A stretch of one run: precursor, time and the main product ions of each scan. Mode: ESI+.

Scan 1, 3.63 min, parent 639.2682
{275.080, 100}; {439.164, 61}; {257.070, 22}; {440.167, 16}; {276.084, 9}
{239.058, 8}; {258.074, 3}; {441.172, 2}; {293.092, 2}; {277.084, 2}
{421.148, 2}; {602.018, 1}; {231.089, 1}

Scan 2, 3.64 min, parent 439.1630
{275.080, 100}; {257.069, 38}; {239.061, 14}; {276.083, 9}; {258.074, 5}
{231.091, 4}; {216.121, 4}; {439.160, 3}; {240.066, 3}; {277.086, 3}
{293.095, 2}; {221.048, 2}; {203.065, 2}; {239.122, 1}; {136.075, 1}
{159.065, 1}; {185.050, 1}; {324.215, 1}

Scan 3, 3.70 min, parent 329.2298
{329.229, 100}; {202.108, 14}; {145.049, 12}; {245.150, 4}; {156.108, 3}
{123.119, 3}; {311.221, 3}; {216.124, 3}; {159.073, 3}; {121.104, 3}
{186.113, 3}; {228.126, 3}; {187.111, 2}; {184.168, 2}; {154.119, 2}
{281.097, 2}; {126.057, 2}; {155.127, 2}

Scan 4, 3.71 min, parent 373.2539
{373.254, 100}; {247.930, 19}; {272.120, 10}; {145.049, 8}; {147.959, 8}
{332.224, 8}; {164.070, 8}; {166.050, 7}; {289.983, 7}; {184.098, 7}
{138.054, 7}; {148.972, 7}; {309.936, 7}; {159.118, 6}; {331.951, 6}
{205.099, 6}; {265.956, 6}; {220.087, 6}

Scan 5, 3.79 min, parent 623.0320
{540.006, 100}; {623.032, 86}; {477.989, 39}; {558.016, 34}; {393.970, 24}
{475.993, 22}; {455.987, 21}; {415.972, 16}; {413.977, 15}; {331.952, 13}
{541.007, 11}; {351.960, 10}; {289.944, 8}; {457.984, 7}; {353.956, 5}
{478.987, 5}; {395.965, 5}; {559.017, 5}

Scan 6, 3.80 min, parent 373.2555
{373.258, 100}; {145.047, 12}; {202.107, 11}; {237.152, 9}; {274.940, 6}
{95.075, 6}; {229.920, 6}; {185.099, 5}; {295.083, 5}; {125.995, 5}
{249.894, 5}; {371.241, 5}; {331.964, 5}; {120.975, 4}; {286.922, 4}
{247.935, 4}; {325.129, 4}; {313.953, 4}

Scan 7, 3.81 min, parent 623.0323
{540.005, 100}; {623.031, 90}; {477.988, 37}; {558.017, 32}; {393.969, 23}
{475.992, 22}; {455.986, 18}; {415.972, 13}; {413.976, 13}; {331.953, 12}
{541.006, 12}; {351.960, 8}; {289.944, 7}; {457.984, 6}; {290.929, 5}
{478.986, 5}; {353.957, 5}; {291.938, 4}

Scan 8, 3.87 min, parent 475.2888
{475.285, 100}; {275.110, 65}; {457.281, 59}; {458.283, 10}; {261.131, 10}
{399.267, 8}; {276.111, 7}; {217.106, 6}; {417.285, 6}; {275.073, 5}
{473.282, 4}; {292.094, 3}; {96.082, 3}; {277.116, 3}; {457.236, 2}
{445.139, 2}; {459.280, 2}; {156.079, 2}

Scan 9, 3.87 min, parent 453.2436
{453.243, 100}; {253.069, 10}; {435.229, 7}; {109.102, 5}; {103.044, 4}
{307.112, 3}; {177.109, 3}; {185.101, 3}; {111.043, 3}; {334.016, 2}
{239.147, 2}; {251.046, 2}; {183.179, 2}; {159.115, 2}; {177.029, 2}
{413.103, 2}; {182.096, 2}; {189.095, 2}

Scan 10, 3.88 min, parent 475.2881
{475.288, 100}; {275.110, 51}; {457.277, 40}; {261.131, 26}; {276.114, 9}
{458.274, 8}; {459.280, 5}; {217.108, 5}; {313.169, 5}; {473.278, 5}
{399.271, 4}; {199.118, 4}; {400.270, 4}; {418.280, 4}; {415.263, 3}
{233.062, 3}; {155.101, 3}; {244.149, 3}

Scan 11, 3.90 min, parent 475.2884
{475.289, 100}; {275.110, 71}; {457.277, 60}; {458.281, 14}; {276.117, 9}
{261.130, 9}; {399.271, 5}; {459.293, 5}; {217.109, 4}; {417.288, 3}
{473.274, 3}; {231.056, 2}; {175.115, 2}; {439.265, 2}; {228.062, 2}
{401.211, 2}; {257.108, 2}; {418.287, 2}

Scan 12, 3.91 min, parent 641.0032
{602.024, 100}; {603.026, 28}; {641.003, 22}; {637.968, 13}; {619.982, 9}
{142.947, 9}; {227.154, 8}; {622.037, 8}; {263.120, 8}; {621.999, 8}
{189.115, 7}; {539.997, 7}; {259.142, 7}; {373.124, 6}; {399.171, 6}
{173.118, 6}; {166.086, 6}; {159.119, 6}

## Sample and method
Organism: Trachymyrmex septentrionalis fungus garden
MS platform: maXis
Material: fungus garden
Method: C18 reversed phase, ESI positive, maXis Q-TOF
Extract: dichloromethane:methanol 2:1
Data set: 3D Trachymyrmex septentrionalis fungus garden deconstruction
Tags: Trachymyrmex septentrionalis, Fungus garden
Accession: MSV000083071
